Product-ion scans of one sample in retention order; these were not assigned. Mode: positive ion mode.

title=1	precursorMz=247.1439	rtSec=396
80.893 (I=6)
104.944 (I=6)
107.014 (I=9)
124.043 (I=100)
125.045 (I=8)
148.051 (I=21)
153.019 (I=6)
184.859 (I=25)
185.861 (I=7)
//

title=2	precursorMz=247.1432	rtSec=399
80.892 (I=7)
104.944 (I=5)
107.919 (I=5)
124.044 (I=100)
148.047 (I=23)
165.080 (I=12)
184.856 (I=19)
//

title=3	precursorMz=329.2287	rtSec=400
80.892 (I=5)
131.047 (I=4)
184.858 (I=100)
185.857 (I=13)
186.194 (I=6)
186.857 (I=6)
327.159 (I=5)
327.365 (I=5)
329.230 (I=5)
//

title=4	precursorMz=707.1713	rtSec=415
122.998 (I=5)
132.943 (I=5)
184.856 (I=42)
284.794 (I=13)
346.776 (I=12)
353.150 (I=6)
404.740 (I=6)
446.706 (I=14)
495.262 (I=9)
551.325 (I=10)
607.395 (I=13)
608.408 (I=6)
663.455 (I=11)
664.453 (I=8)
705.464 (I=5)
707.171 (I=100)
//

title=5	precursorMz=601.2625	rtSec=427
104.944 (I=2)
172.945 (I=2)
184.856 (I=13)
185.854 (I=2)
209.051 (I=2)
226.848 (I=2)
242.820 (I=2)
266.867 (I=3)
268.978 (I=2)
275.139 (I=2)
284.798 (I=3)
346.775 (I=5)
519.257 (I=100)
520.258 (I=30)
521.258 (I=4)
599.501 (I=3)
//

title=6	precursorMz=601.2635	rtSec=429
104.943 (I=2)
107.917 (I=2)
160.980 (I=2)
179.071 (I=2)
184.856 (I=14)
228.959 (I=4)
242.824 (I=4)
251.098 (I=3)
266.874 (I=5)
284.797 (I=7)
298.992 (I=2)
346.771 (I=2)
366.810 (I=2)
461.264 (I=2)
519.258 (I=100)
520.260 (I=31)
521.002 (I=2)
521.263 (I=5)
522.274 (I=2)
579.920 (I=2)
599.462 (I=3)
599.506 (I=2)
//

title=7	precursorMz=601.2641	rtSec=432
80.894 (I=2)
104.948 (I=2)
123.000 (I=3)
124.981 (I=2)
134.965 (I=2)
178.865 (I=2)
184.857 (I=11)
185.858 (I=3)
186.965 (I=8)
214.943 (I=2)
228.953 (I=2)
266.874 (I=3)
273.160 (I=2)
284.796 (I=2)
309.151 (I=2)
318.217 (I=2)
324.164 (I=2)
346.776 (I=3)
348.890 (I=2)
401.162 (I=2)
453.349 (I=2)
458.997 (I=2)
519.257 (I=100)
520.259 (I=30)
521.268 (I=4)
543.902 (I=2)
599.484 (I=2)
//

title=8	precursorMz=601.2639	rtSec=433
80.894 (I=2)
104.944 (I=3)
132.944 (I=2)
184.857 (I=10)
185.859 (I=3)
186.854 (I=2)
197.048 (I=2)
247.148 (I=1)
266.869 (I=4)
271.947 (I=2)
284.797 (I=2)
320.235 (I=1)
337.092 (I=3)
348.884 (I=2)
519.258 (I=100)
520.265 (I=33)
520.893 (I=1)
521.281 (I=3)
543.443 (I=2)
//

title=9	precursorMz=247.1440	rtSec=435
82.891 (I=5)
104.944 (I=13)
107.015 (I=9)
124.043 (I=100)
125.047 (I=8)
148.049 (I=38)
165.077 (I=6)
166.973 (I=8)
184.859 (I=29)
//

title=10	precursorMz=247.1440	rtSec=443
65.976 (I=5)
80.894 (I=7)
82.889 (I=9)
104.943 (I=5)
107.013 (I=7)
107.921 (I=6)
124.044 (I=100)
125.046 (I=4)
148.049 (I=22)
165.077 (I=6)
166.977 (I=9)
184.858 (I=14)
//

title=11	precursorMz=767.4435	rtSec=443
102.078 (I=5)
104.944 (I=7)
184.858 (I=4)
219.006 (I=2)
343.212 (I=2)
346.772 (I=2)
519.259 (I=14)
520.265 (I=5)
521.268 (I=2)
683.273 (I=3)
685.438 (I=100)
686.444 (I=41)
687.441 (I=9)
688.428 (I=3)
703.460 (I=2)
723.405 (I=2)
724.367 (I=2)
765.431 (I=4)
//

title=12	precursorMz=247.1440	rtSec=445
80.894 (I=12)
104.946 (I=5)
107.919 (I=6)
124.044 (I=100)
125.048 (I=14)
148.049 (I=26)
165.079 (I=9)
184.856 (I=37)
//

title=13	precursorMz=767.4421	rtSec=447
102.079 (I=5)
104.944 (I=4)
132.946 (I=2)
184.856 (I=4)
186.964 (I=4)
423.215 (I=2)
446.705 (I=3)
519.258 (I=13)
520.268 (I=3)
685.357 (I=2)
685.439 (I=100)
686.441 (I=40)
687.443 (I=9)
688.445 (I=3)
703.435 (I=2)
765.408 (I=2)
//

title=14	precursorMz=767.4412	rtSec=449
102.078 (I=5)
104.944 (I=6)
175.002 (I=2)
184.860 (I=5)
253.083 (I=2)
257.117 (I=2)
281.118 (I=2)
446.709 (I=2)
509.353 (I=2)
519.257 (I=15)
520.262 (I=3)
683.272 (I=2)
684.263 (I=2)
685.438 (I=100)
686.444 (I=49)
687.452 (I=15)
688.421 (I=2)
705.456 (I=2)
765.424 (I=3)
765.678 (I=2)
//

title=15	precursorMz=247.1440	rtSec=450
83.007 (I=6)
104.945 (I=8)
124.044 (I=100)
125.045 (I=9)
148.050 (I=20)
165.077 (I=7)
166.974 (I=16)
184.856 (I=19)
185.860 (I=4)
//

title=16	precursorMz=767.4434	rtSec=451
102.076 (I=2)
103.082 (I=2)
104.943 (I=3)
134.963 (I=2)
162.875 (I=2)
184.857 (I=5)
191.001 (I=2)
266.876 (I=2)
268.982 (I=3)
284.797 (I=3)
431.274 (I=2)
445.304 (I=2)
446.731 (I=2)
519.255 (I=7)
520.257 (I=2)
685.440 (I=100)
686.444 (I=49)
687.448 (I=11)
688.206 (I=2)
688.450 (I=2)
765.422 (I=4)
//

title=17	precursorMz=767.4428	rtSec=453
102.078 (I=9)
104.945 (I=2)
176.032 (I=3)
176.974 (I=2)
184.855 (I=2)
186.977 (I=2)
195.116 (I=2)
198.967 (I=2)
266.884 (I=2)
284.796 (I=2)
346.782 (I=2)
366.812 (I=2)
519.258 (I=12)
520.260 (I=4)
522.595 (I=2)
683.274 (I=2)
685.359 (I=3)
685.438 (I=100)
686.438 (I=47)
687.450 (I=10)
703.455 (I=2)
764.525 (I=2)
765.422 (I=3)
//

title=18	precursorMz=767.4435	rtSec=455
102.080 (I=5)
104.944 (I=5)
107.921 (I=2)
153.016 (I=2)
182.866 (I=2)
184.859 (I=4)
185.859 (I=2)
186.966 (I=3)
284.798 (I=2)
519.260 (I=6)
520.260 (I=5)
587.542 (I=2)
683.271 (I=4)
685.438 (I=100)
686.439 (I=48)
687.442 (I=15)
723.366 (I=2)
765.604 (I=2)
//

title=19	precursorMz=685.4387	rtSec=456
184.859 (I=1)
519.261 (I=3)
520.262 (I=1)
685.439 (I=100)
//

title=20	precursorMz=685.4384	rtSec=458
519.260 (I=4)
520.260 (I=1)
647.365 (I=1)
685.438 (I=100)
//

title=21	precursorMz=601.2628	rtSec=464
104.945 (I=3)
175.002 (I=4)
176.033 (I=3)
176.979 (I=2)
184.856 (I=4)
186.964 (I=7)
268.977 (I=2)
349.182 (I=2)
432.962 (I=2)
519.257 (I=100)
520.259 (I=31)
521.264 (I=7)
599.385 (I=2)
599.525 (I=3)
//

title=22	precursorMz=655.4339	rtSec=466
104.943 (I=3)
122.997 (I=4)
172.949 (I=2)
184.857 (I=6)
186.964 (I=3)
220.032 (I=2)
277.163 (I=2)
338.100 (I=2)
341.137 (I=2)
351.138 (I=3)
353.180 (I=3)
413.255 (I=2)
417.239 (I=3)
443.280 (I=3)
445.266 (I=19)
446.270 (I=11)
460.290 (I=73)
461.295 (I=23)
462.297 (I=4)
478.297 (I=3)
519.256 (I=4)
587.549 (I=3)
653.371 (I=2)
653.535 (I=4)
655.435 (I=100)
//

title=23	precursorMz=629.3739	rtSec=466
175.001 (I=3)
183.029 (I=3)
184.856 (I=4)
190.998 (I=4)
223.069 (I=3)
228.957 (I=4)
263.138 (I=3)
315.179 (I=4)
571.492 (I=3)
626.532 (I=4)
627.315 (I=3)
627.417 (I=4)
627.482 (I=3)
627.578 (I=3)
629.371 (I=100)
//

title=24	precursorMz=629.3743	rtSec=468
104.945 (I=18)
132.945 (I=5)
176.034 (I=6)
184.858 (I=19)
186.965 (I=8)
209.046 (I=5)
237.092 (I=4)
251.102 (I=6)
254.961 (I=5)
255.094 (I=4)
268.975 (I=8)
271.040 (I=6)
323.126 (I=6)
519.258 (I=5)
571.364 (I=4)
626.527 (I=4)
627.383 (I=5)
627.486 (I=7)
627.536 (I=9)
629.377 (I=100)
//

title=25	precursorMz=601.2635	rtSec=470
104.944 (I=6)
123.001 (I=2)
175.998 (I=2)
176.028 (I=4)
181.049 (I=2)
184.858 (I=8)
209.915 (I=2)
251.118 (I=2)
263.097 (I=2)
266.877 (I=3)
268.977 (I=4)
301.107 (I=2)
337.095 (I=3)
343.200 (I=2)
437.200 (I=2)
475.373 (I=2)
519.257 (I=100)
520.261 (I=31)
521.262 (I=5)
579.924 (I=2)
599.327 (I=2)
599.421 (I=3)
599.536 (I=5)
//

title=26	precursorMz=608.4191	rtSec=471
107.920 (I=1)
122.999 (I=2)
132.946 (I=1)
153.012 (I=1)
160.983 (I=1)
162.918 (I=1)
162.958 (I=1)
166.973 (I=1)
176.032 (I=2)
176.979 (I=1)
184.859 (I=3)
186.964 (I=5)
205.054 (I=1)
211.066 (I=1)
237.084 (I=2)
266.864 (I=1)
273.124 (I=1)
275.144 (I=1)
282.256 (I=1)
284.244 (I=1)
299.175 (I=2)
310.295 (I=2)
381.174 (I=1)
551.264 (I=1)
605.421 (I=2)
608.420 (I=100)
//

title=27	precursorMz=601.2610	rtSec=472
104.943 (I=4)
122.997 (I=4)
174.997 (I=2)
184.857 (I=7)
186.967 (I=9)
209.050 (I=2)
242.823 (I=2)
268.978 (I=3)
325.148 (I=2)
337.093 (I=2)
385.208 (I=2)
516.996 (I=2)
519.255 (I=100)
520.260 (I=34)
521.263 (I=7)
598.355 (I=2)
599.313 (I=2)
599.422 (I=2)
599.517 (I=4)
//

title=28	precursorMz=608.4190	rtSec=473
104.944 (I=2)
122.999 (I=1)
166.970 (I=1)
174.999 (I=1)
179.037 (I=1)
181.049 (I=1)
183.028 (I=1)
184.856 (I=1)
186.963 (I=2)
209.013 (I=1)
268.977 (I=1)
272.969 (I=1)
297.113 (I=1)
378.973 (I=1)
413.263 (I=1)
447.266 (I=1)
605.402 (I=1)
606.474 (I=1)
608.419 (I=100)
//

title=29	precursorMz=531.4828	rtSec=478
104.944 (I=14)
132.946 (I=3)
148.982 (I=3)
171.010 (I=2)
184.856 (I=7)
186.963 (I=13)
197.047 (I=3)
237.085 (I=4)
284.797 (I=5)
365.128 (I=4)
447.192 (I=2)
451.188 (I=3)
473.385 (I=3)
529.362 (I=2)
531.483 (I=100)
//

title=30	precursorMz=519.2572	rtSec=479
104.944 (I=7)
122.998 (I=1)
132.946 (I=1)
175.003 (I=2)
176.031 (I=1)
184.855 (I=4)
186.965 (I=2)
196.962 (I=1)
261.087 (I=1)
268.990 (I=1)
320.242 (I=1)
321.143 (I=1)
377.152 (I=2)
435.260 (I=1)
437.191 (I=2)
517.379 (I=2)
517.468 (I=1)
519.258 (I=100)
//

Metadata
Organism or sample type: Bacteroides thetaiotaomicron
Mass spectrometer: impact HD
Sample: setting: anaerobic; treatment: coffee extract; medium: diluted BHI; time: 48 h; strain: VPI-5482; extract: 50% methanol-water
Data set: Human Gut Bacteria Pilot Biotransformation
